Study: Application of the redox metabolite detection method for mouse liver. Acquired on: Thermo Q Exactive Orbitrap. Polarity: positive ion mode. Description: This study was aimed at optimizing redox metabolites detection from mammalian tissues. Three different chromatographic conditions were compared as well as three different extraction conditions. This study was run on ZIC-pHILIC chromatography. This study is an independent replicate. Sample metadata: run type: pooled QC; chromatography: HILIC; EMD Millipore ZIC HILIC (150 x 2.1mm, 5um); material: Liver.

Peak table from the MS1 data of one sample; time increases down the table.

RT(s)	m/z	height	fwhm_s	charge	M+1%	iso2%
114	422.336	3.8e4	18	-	-	-
115	704.448	4.5e4	9	-	-	-
117	708.487	6.5e4	34	-	-	-
118	215.158	6.5e4	32	-	-	-
118	678.469	6.5e4	9	-	-	-
118	718.534	6.0e4	15	-	-	-
118	708.407	5.5e4	15	-	-	-
118	716.448	4.9e4	9	-	-	-
118	662.401	4.7e4	8	-	-	-
118	646.406	4.6e4	6	-	-	-
120	75.093	5.8e4	16	-	-	-
120	664.417	5.7e4	15	-	-	-
120	361.273	5.6e4	9	-	-	-
120	601.334	5.3e4	12	-	-	-
120	624.386	4.2e4	11	-	-	-
120	167.107	4.2e4	9	-	-	-
121	326.378	3.8e4	15	-	-	-
123	538.386	6.3e4	12	-	-	-
123	488.300	5.6e4	83	-	-	-
123	341.397	5.6e4	173	-	-	-
123	143.040	4.1e4	16	-	-	-
124	489.360	5.0e4	98	-	-	-
126	788.670	5.7e4	18	-	-	-
126	464.282	5.7e4	7	-	-	-
126	408.368	4.4e4	11	-	-	-
126	424.341	3.7e4	9	-	-	-
127	542.322	5.4e4	15	-	-	-
129	309.227	6.7e4	33	-	-	-
129	613.350	6.4e4	10	-	-	-
129	273.253	4.8e4	10	-	-	-
129	354.123	4.5e4	65	-	-	-
129	400.254	4.3e4	13	-	-	-
130	152.026	6.2e4	10	-	-	-
130	141.139	6.0e4	54	-	-	-
130	712.643	5.0e4	15	-	-	-
130	782.721	4.4e4	19	-	-	-
130	291.252	4.2e4	12	-	-	-
130	197.154	3.5e4	13	-	-	-
132	766.689	5.3e4	29	-	-	-
133	354.285	5.7e4	41	-	-	-
133	810.752	5.6e4	174	-	-	-
135	498.288	6.6e4	12	-	-	-
135	116.062	5.8e4	9	-	-	-
135	452.394	5.1e4	23	-	-	-
135	168.039	3.8e4	10	-	-	-
136	837.771	6.8e4	27	-	-	-
136	901.802	6.3e4	30	-	-	-
136	834.752	6.0e4	24	-	-	-
136	862.784	5.7e4	159	-	-	-
136	151.031	5.5e4	13	-	-	-
136	208.070	5.1e4	6	-	-	-
136	284.331	4.6e4	45	-	-	-
136	180.102	4.5e4	7	-	-	-
138	212.164	6.4e4	30	-	-	-
138	227.078	4.7e4	9	-	-	-
138	155.154	4.6e4	72	-	-	-
138	357.283	4.6e4	35	-	-	-
138	768.705	4.3e4	146	-	-	-
138	306.300	3.9e4	35	-	-	-
139	510.311	5.3e4	17	-	-	-
139	355.116	4.9e4	65	-	-	-
139	224.173	4.2e4	6	-	-	-
139	75.093	4.2e4	71	-	-	-
139	282.279	4.2e4	17	-	-	-
139	225.049	4.0e4	15	-	-	-
139	795.725	3.4e4	8	-	-	-
141	118.123	3.7e4	15	-	-	-
142	344.227	6.7e4	8	-	-	-
142	257.094	6.2e4	17	-	-	-
142	577.413	5.0e4	63	-	-	-
142	251.094	4.5e4	8	-	-	-
142	408.368	4.3e4	177	-	-	-
144	449.294	4.2e4	90	-	-	-
144	410.186	3.4e4	44	-	-	-
144	199.217	3.2e4	11	-	-	-
145	300.201	6.2e4	6	-	-	-
145	283.175	3.7e4	8	-	-	-
145	174.112	3.6e4	30	-	-	-
147	256.175	5.8e4	8	-	-	-
147	236.059	5.3e4	51	-	-	-
147	107.070	4.1e4	120	-	-	-
147	253.179	4.0e4	357	-	-	-
147	90.091	3.9e4	15	-	-	-
147	206.067	3.8e4	26	-	-	-
147	337.143	2.9e4	18	-	-	-
149	117.102	6.1e4	33	-	-	-
149	240.142	6.0e4	17	-	-	-
149	416.147	4.5e4	9	-	-	-
149	169.134	4.3e4	90	-	-	-
149	150.112	4.1e4	21	-	-	-
150	285.200	4.7e4	8	-	-	-
150	212.149	3.4e4	12	-	-	-
150	220.177	3.3e4	12	-	-	-
152	654.566	5.0e4	74	-	-	-
152	170.118	4.6e4	60	-	-	-
152	426.209	4.1e4	48	-	-	-
152	411.179	3.2e4	18	-	-	-
152	233.174	3.2e4	14	-	-	-
152	197.154	3.0e4	14	-	-	-
153	205.041	5.5e4	12	-	-	-
153	168.138	3.7e4	191	-	-	-
153	244.933	3.2e4	45	-	-	-
153	657.585	2.8e4	17	-	-	-
153	118.123	2.8e4	9	-	-	-
155	226.099	6.0e4	15	-	-	-
155	143.040	4.2e4	84	-	-	-
155	177.047	4.1e4	12	-	-	-
155	629.553	2.5e4	17	-	-	-
155	279.180	2.4e4	14	-	-	-
156	274.201	4.1e4	18	-	-	-
156	196.126	3.6e4	14	-	-	-
158	795.725	3.8e4	35	-	-	-
159	865.802	3.6e4	74	-	-	-
159	322.258	3.2e4	66	-	-	-
159	221.096	3.1e4	9	-	-	-
159	188.129	2.6e4	11	-	-	-
161	684.612	6.8e4	173	-	-	-
161	242.094	6.4e4	18	-	-	-
161	186.112	4.0e4	26	-	-	-
161	226.159	3.9e4	12	-	-	-
161	422.338	3.7e4	26	-	-	-
161	682.596	3.6e4	45	-	-	-
161	183.102	3.2e4	47	-	-	-
161	806.721	3.0e4	27	-	-	-
161	378.358	2.9e4	24	-	-	-
161	417.376	2.6e4	33	-	-	-
162	928.831	5.5e4	104	-	-	-
162	252.078	5.1e4	17	-	-	-
162	326.378	4.6e4	78	-	-	-
162	252.123	3.7e4	257	-	-	-
162	287.221	2.7e4	36	-	-	-
162	220.199	2.6e4	23	-	-	-
162	220.133	2.6e4	8	-	-	-
164	118.065	3.0e4	15	-	-	-
164	252.159	2.2e4	14	-	-	-
165	809.741	3.2e4	36	-	-	-
165	178.152	2.7e4	27	-	-	-
165	135.080	2.4e4	8	-	-	-
167	185.201	3.7e4	29	-	-	-
167	872.769	3.3e4	20	-	-	-
167	273.253	3.1e4	30	-	-	-
167	191.128	2.8e4	14	-	-	-
167	284.294	2.7e4	26	-	-	-
167	185.117	2.5e4	14	-	-	-
168	240.060	5.8e4	20	-	-	-
168	439.382	2.6e4	14	-	-	-
170	141.051	3.2e4	62	-	-	-
171	929.834	4.9e4	87	-	-	-
171	170.045	4.1e4	15	-	-	-
171	358.201	4.0e4	83	-	-	-
171	665.465	3.1e4	45	-	-	-
173	116.071	2.7e4	11	-	-	-
173	280.162	2.7e4	23	-	-	-
173	759.220	2.4e4	8	-	-	-
173	115.123	2.4e4	30	-	-	-
174	520.436	4.7e4	177	-	-	-
174	332.999	3.1e4	17	-	-	-
174	223.063	2.5e4	17	-	-	-
174	402.131	2.5e4	15	-	-	-
174	496.421	2.4e4	11	-	-	-
176	173.154	3.3e4	39	-	-	-
176	444.308	3.1e4	24	-	-	-
176	197.154	3.0e4	15	-	-	-
176	152.100	2.9e4	8	-	-	-
176	256.073	2.8e4	23	-	-	-
177	432.123	4.8e4	29	-	-	-
177	173.119	4.5e4	238	-	-	-
177	758.220	4.2e4	336	-	-	-
177	933.863	3.6e4	72	1	72	-
177	317.149	3.0e4	18	-	-	-
179	834.753	4.9e4	143	-	-	-
179	316.211	4.8e4	18	-	-	-
179	270.315	4.1e4	195	-	-	-
179	225.196	3.7e4	39	-	-	-
179	853.802	3.4e4	27	-	-	-
179	493.350	3.1e4	30	-	-	-
179	638.571	2.9e4	15	-	-	-
179	196.126	2.9e4	21	-	-	-
179	123.080	2.6e4	12	-	-	-
180	169.122	3.6e4	44	-	-	-
180	332.005	2.8e4	18	-	-	-
180	314.146	2.6e4	14	-	-	-
180	122.060	2.6e4	39	-	-	-
180	188.129	2.3e4	12	-	-	-
180	490.401	2.2e4	9	-	-	-
182	360.977	4.0e4	36	-	-	-
182	510.311	3.7e4	180	-	-	-
182	600.468	3.2e4	45	-	-	-
182	370.432	3.1e4	60	-	-	-
182	738.659	2.7e4	24	-	-	-
182	168.946	2.0e4	8	-	-	-
183	149.013	4.6e4	41	-	-	-
183	252.159	3.1e4	14	-	-	-
183	333.300	3.1e4	35	-	-	-
183	109.101	2.9e4	47	-	-	-
183	74.060	2.8e4	11	-	-	-
183	256.175	2.7e4	11	-	-	-
185	103.956	4.5e4	26	-	-	-
185	127.112	2.8e4	20	-	-	-
186	266.915	2.3e4	11	-	-	-
188	123.049	6.1e4	14	-	-	-
188	471.105	4.6e4	90	-	-	-
188	780.706	3.6e4	44	-	-	-
188	285.200	2.9e4	59	-	-	-
188	616.478	2.8e4	12	-	-	-
188	143.154	2.8e4	17	-	-	-
189	417.040	6.3e4	48	-	-	-
189	90.091	3.6e4	73	-	-	-
189	277.237	3.0e4	27	-	-	-
191	435.300	6.5e4	493	-	-	-
191	685.615	3.9e4	56	-	-	-
191	338.341	3.4e4	66	-	-	-
191	138.091	3.3e4	77	-	-	-
191	79.042	3.1e4	9	-	-	-
191	229.199	2.9e4	8	-	-	-
191	185.117	2.6e4	12	-	-	-
192	182.190	4.2e4	164	-	-	-
192	155.081	3.9e4	23	-	-	-
192	177.091	3.3e4	56	-	-	-
192	212.165	3.0e4	9	-	-	-
192	116.071	2.5e4	9	-	-	-
192	220.199	2.3e4	11	-	-	-
192	177.112	2.2e4	9	-	-	-
194	123.061	5.7e4	8	-	-	-
194	148.043	5.3e4	15	-	-	-
194	268.960	4.4e4	54	-	-	-
194	438.092	3.8e4	17	-	-	-
194	154.086	3.1e4	20	-	-	-
194	658.509	2.6e4	11	-	-	-
194	220.177	2.2e4	18	-	-	-
195	146.165	5.4e4	68	-	-	-
195	170.092	4.0e4	14	-	-	-
195	74.060	3.3e4	18	-	-	-
195	452.395	3.0e4	8	-	-	-
195	115.075	3.0e4	140	-	-	-
197	154.050	4.5e4	18	-	-	-
197	146.081	3.3e4	11	-	-	-
197	411.179	3.2e4	9	-	-	-
197	234.918	2.9e4	53	-	-	-
197	426.210	2.9e4	15	-	-	-
197	80.049	2.8e4	15	-	-	-
197	118.123	2.5e4	33	-	-	-
197	226.144	2.5e4	12	-	-	-
197	574.495	2.4e4	15	-	-	-
198	685.201	2.7e4	21	-	-	-
198	127.075	2.3e4	20	-	-	-
198	238.199	2.0e4	14	-	-	-
201	251.090	4.0e4	18	-	-	-
201	521.381	3.8e4	48	-	-	-
201	280.162	2.7e4	24	-	-	-
201	158.190	2.7e4	27	-	-	-
203	496.420	2.3e4	9	-	-	-
204	171.185	5.9e4	52	-	-	-
204	139.075	2.9e4	81	-	-	-
204	293.196	2.7e4	20	-	-	-
204	115.123	2.1e4	9	-	-	-
206	364.136	4.0e4	71	-	-	-
206	427.116	3.0e4	18	-	-	-
206	229.086	2.8e4	32	-	-	-
206	445.120	1.9e4	8	-	-	-
207	738.659	3.7e4	100	-	-	-
207	217.107	3.0e4	11	-	-	-
209	462.925	5.0e4	8	-	-	-
209	143.107	4.3e4	82	-	-	-
209	907.848	3.7e4	34	-	-	-
210	839.787	3.2e4	16	-	-	-
210	872.768	3.0e4	67	-	-	-
210	188.129	2.8e4	21	-	-	-
210	892.829	2.7e4	18	-	-	-
210	343.188	2.6e4	14	-	-	-
210	91.054	2.2e4	21	-	-	-
210	249.206	2.1e4	12	-	-	-
212	875.788	6.6e4	69	-	-	-
212	852.797	6.1e4	104	-	-	-
212	858.895	5.4e4	13	-	-	-
212	601.523	4.2e4	164	-	-	-
212	740.674	4.0e4	153	-	-	-
212	657.585	3.5e4	156	-	-	-
212	638.571	3.2e4	30	-	-	-
212	629.553	3.1e4	13	-	-	-
212	158.118	2.7e4	74	-	-	-
212	317.149	2.5e4	26	-	-	-
212	769.709	2.4e4	7	-	-	-
213	466.907	5.5e4	9	-	-	-
213	712.644	5.1e4	140	-	-	-
213	125.096	3.8e4	69	-	-	-
213	835.756	2.9e4	52	-	-	-
213	806.721	2.9e4	21	-	-	-
213	524.371	2.5e4	19	-	-	-
213	174.112	2.5e4	16	-	-	-
213	483.408	2.4e4	12	-	-	-
215	231.072	5.3e4	15	-	-	-
215	456.917	5.2e4	19	-	-	-
215	319.284	3.1e4	90	-	-	-
215	189.149	2.2e4	13	-	-	-
216	808.738	6.8e4	120	-	-	-
216	782.720	3.3e4	131	-	-	-
216	279.180	2.8e4	18	-	-	-
216	866.812	2.6e4	10	-	-	-
216	185.117	2.5e4	27	-	-	-
218	863.787	3.4e4	30	-	-	-
218	898.783	2.5e4	16	-	-	-
219	853.801	3.0e4	24	-	-	-
219	118.068	2.5e4	13	-	-	-
219	144.175	2.3e4	12	-	-	-
221	476.321	4.1e4	239	-	-	-
221	792.705	3.8e4	149	-	-	-
221	280.162	3.0e4	28	-	-	-
222	167.081	4.1e4	18	-	-	-
222	612.181	3.5e4	203	-	-	-
222	490.400	3.4e4	55	-	-	-
222	197.154	2.8e4	9	-	-	-
222	154.086	2.6e4	34	-	-	-
222	733.555	2.2e4	19	-	-	-
224	595.956	3.4e4	18	-	-	-
224	142.086	3.3e4	106	-	-	-
224	99.055	2.9e4	81	-	-	-
225	293.195	3.1e4	15	-	-	-
225	256.175	2.3e4	24	-	-	-
227	377.145	4.6e4	15	-	-	-
227	459.974	4.2e4	31	-	-	-
227	378.357	3.5e4	70	-	-	-
227	288.253	3.3e4	45	-	-	-
227	118.065	3.0e4	16	-	-	-
227	496.420	2.1e4	7	-	-	-
228	90.548	6.2e4	22	-	-	-
228	809.977	5.8e4	18	1	56	-
228	475.953	5.6e4	27	-	-	-
228	113.071	4.9e4	18	-	-	-
228	90.546	4.4e4	22	-	-	-
228	846.752	4.0e4	94	-	-	-
228	280.105	2.8e4	34	-	-	-
228	220.177	2.5e4	19	-	-	-
230	821.741	3.9e4	99	-	-	-
230	426.210	3.6e4	31	-	-	-
230	158.190	2.7e4	13	-	-	-
230	81.045	2.6e4	7	-	-	-
230	663.453	2.4e4	19	-	-	-
230	378.968	1.9e4	10	-	-	-
231	496.938	6.8e4	30	-	-	-
231	443.040	3.5e4	21	-	-	-
231	452.394	3.4e4	191	-	-	-
231	439.382	2.8e4	40	-	-	-
231	131.086	2.3e4	19	-	-	-
233	535.265	3.9e4	96	-	-	-
233	516.980	3.8e4	22	-	-	-
233	370.431	3.3e4	152	-	-	-
233	287.221	3.3e4	45	-	-	-
233	185.154	2.2e4	10	-	-	-
234	425.287	5.0e4	28	-	-	-
234	626.534	3.0e4	102	-	-	-
234	813.683	2.4e4	12	-	-	-
236	355.284	4.7e4	182	-	-	-
236	830.903	4.2e4	28	-	-	-
236	797.740	3.8e4	146	-	-	-
236	219.134	2.9e4	15	-	-	-
236	847.755	2.9e4	10	-	-	-
236	247.227	2.8e4	10	-	-	-
236	226.097	2.7e4	72	-	-	-
236	685.202	2.6e4	19	-	-	-
237	477.397	3.3e4	109	-	-	-
238	795.725	4.3e4	108	-	-	-
238	260.160	2.6e4	12	-	-	-
238	346.310	2.6e4	6	-	-	-
238	764.673	2.2e4	16	-	-	-
240	217.107	3.1e4	18	-	-	-
240	144.175	2.3e4	7	-	-	-
241	806.721	3.2e4	48	-	-	-
241	180.159	3.0e4	14	-	-	-
241	109.101	3.0e4	60	-	-	-
241	839.912	3.0e4	9	-	-	-
241	124.059	2.9e4	26	-	-	-
241	811.755	2.8e4	84	-	-	-
241	853.889	2.7e4	12	-	-	-
241	571.460	2.0e4	29	-	-	-
243	929.835	4.7e4	41	-	-	-
243	189.123	4.2e4	46	-	-	-
243	853.801	3.7e4	68	-	-	-
243	239.128	2.8e4	24	-	-	-
243	480.234	2.4e4	10	-	-	-
244	879.819	6.7e4	135	1	53	-
244	432.238	5.3e4	235	-	-	-
244	225.196	3.8e4	269	-	-	-
244	809.740	3.8e4	87	-	-	-
244	212.103	3.1e4	22	-	-	-
244	422.383	3.0e4	29	-	-	-
244	863.786	3.0e4	58	-	-	-
244	710.628	2.9e4	35	-	-	-
244	411.179	2.8e4	43	-	-	-
244	898.782	2.6e4	19	-	-	-
244	249.206	2.4e4	21	-	-	-
244	127.112	2.3e4	34	-	-	-
246	838.783	5.8e4	66	-	-	-
246	858.896	5.6e4	16	-	-	-
246	456.917	4.6e4	21	-	-	-
246	825.772	4.2e4	134	-	-	-
246	128.071	3.6e4	90	-	-	-
246	685.615	3.5e4	36	-	-	-
246	369.351	3.5e4	78	-	-	-
246	347.102	3.3e4	18	-	-	-
